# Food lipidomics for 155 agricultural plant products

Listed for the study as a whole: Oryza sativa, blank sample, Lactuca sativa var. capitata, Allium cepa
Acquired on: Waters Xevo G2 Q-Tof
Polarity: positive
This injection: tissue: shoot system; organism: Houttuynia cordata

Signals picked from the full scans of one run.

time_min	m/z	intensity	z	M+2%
9.15	969.854	8.4e2	-	-
9.15	850.773	5.8e2	-	-
9.15	1007.893	4.9e2	-	-
9.15	390.338	4.8e2	-	-
9.15	904.808	4.7e2	1	-
9.15	997.885	4.5e2	-	-
9.15	721.683	4.2e2	-	-
9.15	1037.907	3.4e2	-	-
9.15	411.397	1.4e3	-	-
9.15	996.896	6.4e2	-	-
9.15	740.707	5.8e2	-	-
9.15	1005.830	5.3e2	-	-
9.15	739.711	4.4e2	-	-
9.15	869.804	4.3e2	-	-
9.15	872.773	3.8e2	-	-
9.15	840.759	3.3e2	-	-
9.15	690.499	3.2e2	-	-
9.15	689.497	2.8e2	-	-
9.15	1000.873	2.8e2	-	-
9.16	188.960	1.5e3	-	-
9.16	1071.883	4.7e2	-	-
9.16	1084.868	4.7e2	-	-
9.16	219.176	3.6e2	-	-
9.16	1264.093	3.0e2	-	-
9.16	714.500	3.0e2	-	-
9.16	825.778	7.8e2	-	-
9.16	996.853	7.4e2	-	-
9.16	114.093	6.3e2	-	-
9.16	778.754	4.5e2	-	-
9.16	831.773	3.6e2	-	-
9.16	217.197	3.6e2	-	-
9.16	957.860	3.5e2	-	-
9.16	128.109	3.4e2	-	-
9.17	347.293	1.1e3	-	-
9.17	911.814	7.7e2	1	-
9.17	199.172	4.4e2	-	-
9.17	139.123	4.2e2	-	-
9.17	537.444	4.2e2	-	-
9.17	971.859	3.7e2	-	-
9.17	734.683	3.0e2	-	-
9.17	147.931	1.3e3	-	-
9.17	933.781	4.0e2	-	-
9.17	375.333	3.9e2	-	-
9.17	1121.968	3.5e2	-	-
9.17	279.161	3.4e2	-	-
9.17	1067.717	3.0e2	-	-
9.17	1034.956	3.0e2	-	-
9.18	190.959	1.1e3	-	-
9.18	998.864	7.2e2	-	-
9.18	738.707	4.3e2	-	-
9.18	1024.891	4.2e2	-	-
9.18	865.803	3.9e2	-	-
9.18	1250.046	2.9e2	-	-
9.18	980.868	1.8e3	-	-
9.18	956.852	1.4e3	-	-
9.18	896.801	1.4e3	-	-
9.18	412.401	7.2e2	-	-
9.18	1012.880	4.1e2	-	-
9.18	1352.364	3.9e2	-	-
9.18	1077.918	7.4e2	-	-
9.18	183.152	5.4e2	-	-
9.18	688.486	4.6e2	-	-
9.18	980.793	4.2e2	-	-
9.18	1039.900	4.1e2	-	-
9.18	983.871	3.7e2	-	-
9.19	897.805	1.4e3	-	-
9.19	1005.849	6.1e2	-	-
9.19	999.896	5.5e2	-	-
9.19	1249.086	3.7e2	-	-
9.20	897.819	1.1e3	-	-
9.20	878.794	5.5e2	-	-
9.20	129.107	3.2e2	-	-
9.20	537.433	3.0e2	-	-
9.20	1251.096	3.0e2	-	-
9.20	155.122	2.8e2	-	-
9.21	854.786	1.9e3	1	-
9.21	1021.881	8.7e2	-	-
9.21	852.774	7.2e2	-	-
9.21	916.821	4.8e2	-	-
9.22	854.795	1.8e3	1	-
9.22	872.570	1.7e3	-	-
9.22	896.771	1.0e3	-	-
9.22	981.863	9.5e2	-	-
9.22	749.613	8.0e2	-	-
9.22	1004.854	7.4e2	-	-
9.22	998.794	6.2e2	-	-
9.22	1021.849	5.5e2	-	-
9.22	1263.053	4.2e2	-	-
9.22	151.122	3.8e2	-	-
9.23	1081.708	1.1e3	-	-
9.23	1049.897	8.5e2	-	-
9.23	569.493	7.6e2	-	-
9.23	1108.938	6.2e2	-	-
9.23	188.964	4.3e2	-	-
9.23	689.621	3.6e2	-	-
9.24	1083.711	1.7e3	1	-
9.24	1082.707	1.4e3	-	-
9.24	395.362	7.3e2	-	-
9.24	1023.866	7.2e2	-	-
9.24	569.503	6.9e2	-	-
9.24	411.393	6.1e2	-	-
9.24	690.500	3.8e2	1	-
9.24	976.830	3.6e2	-	-
9.24	411.413	3.4e2	-	-
9.26	1020.868	1.7e3	1	86
9.26	852.800	1.4e3	1	-
9.26	541.462	1.4e3	-	-
9.26	997.787	1.1e3	-	-
9.26	1109.918	6.2e2	-	-
9.26	1072.882	5.9e2	-	-
9.26	999.814	4.6e2	-	-
9.27	1062.884	1.0e3	1	-
9.27	1048.881	8.2e2	-	-
9.27	125.110	5.3e2	-	-
9.27	708.653	4.8e2	-	-
9.27	966.865	4.5e2	-	-
9.27	1049.846	2.8e2	-	-
9.29	1048.916	7.2e2	-	-
9.29	410.390	6.8e2	-	-
9.29	1018.859	5.7e2	-	-
9.30	955.853	1.3e3	-	-
9.30	171.145	5.9e2	-	-
9.30	301.218	4.1e2	-	-
9.30	1089.941	3.8e2	-	-
9.31	417.369	9.2e2	-	-
9.31	1050.929	8.4e2	-	-
9.31	824.769	5.0e2	1	-
9.31	920.849	4.1e2	-	-
9.31	838.785	3.3e2	-	-
9.31	1264.031	2.9e2	-	-
9.33	1035.904	8.4e2	-	-
9.33	881.824	6.8e2	-	-
9.33	714.500	2.9e2	-	-
9.36	766.702	1.9e3	1	-
9.36	1019.856	6.7e2	-	-
9.36	1398.277	6.2e2	-	-
9.36	1376.212	5.9e2	1	-
9.36	1110.922	4.1e2	-	-
9.36	885.554	3.9e2	-	-
9.36	677.621	3.6e2	-	-
9.38	783.514	8.4e2	-	-
9.38	737.700	8.2e2	-	-
9.38	872.600	7.4e2	-	-
9.38	722.695	5.5e2	-	-
9.38	945.856	5.1e2	-	-
9.38	1075.004	3.3e2	-	-
9.40	804.784	8.9e2	-	-
9.40	546.519	8.7e2	-	-
9.40	785.513	5.2e2	-	-
9.40	688.488	4.2e2	-	-
9.42	906.842	1.1e3	-	-
9.42	736.681	1.1e3	-	-
9.42	798.691	8.0e2	-	-
9.42	797.676	7.2e2	-	-
9.42	1017.843	4.6e2	-	-
9.42	971.875	4.6e2	-	-
9.42	419.357	4.0e2	-	-
9.42	907.826	3.8e2	-	-
9.44	921.636	1.4e3	-	-
9.44	872.803	1.0e3	-	-
9.44	395.367	8.8e2	-	-
9.44	111.093	7.6e2	-	-
9.44	1017.856	5.4e2	-	-
9.44	630.596	4.3e2	-	-
9.44	1046.915	3.4e2	-	-
9.47	613.567	1.1e3	-	-
9.47	919.642	1.0e3	-	-
9.47	1018.886	6.3e2	1	-
9.47	946.877	4.3e2	-	-
9.47	835.777	3.6e2	-	-
9.47	995.872	3.3e2	-	-
9.47	823.739	3.2e2	-	-
9.48	920.667	1.1e3	-	-
9.48	1034.895	4.4e2	-	-
9.49	169.135	8.3e2	-	-
9.49	981.854	8.1e2	-	-
9.49	972.875	5.6e2	1	-
9.49	1047.917	5.0e2	-	-
9.49	824.761	3.4e2	-	-
9.51	167.033	7.3e2	-	-
9.51	1032.880	5.8e2	-	-
9.51	892.824	4.9e2	-	-
9.51	392.288	4.5e2	-	-
9.52	998.902	7.3e2	-	-
9.52	395.373	6.8e2	-	-
9.52	191.184	4.4e2	-	-
9.52	782.560	2.9e2	-	-
9.53	171.151	6.1e2	-	-
9.53	866.816	5.2e2	-	-
9.53	542.469	3.9e2	-	-
9.53	710.661	3.9e2	-	-
9.53	369.351	3.8e2	-	-
9.54	203.181	6.9e2	-	-
9.54	1006.867	5.8e2	-	-
9.54	1033.880	5.8e2	-	-
9.54	114.091	3.4e2	-	-
9.54	205.197	3.3e2	-	-
9.54	692.628	3.1e2	-	-
9.55	190.961	7.4e2	-	-
9.55	992.817	7.1e2	-	-
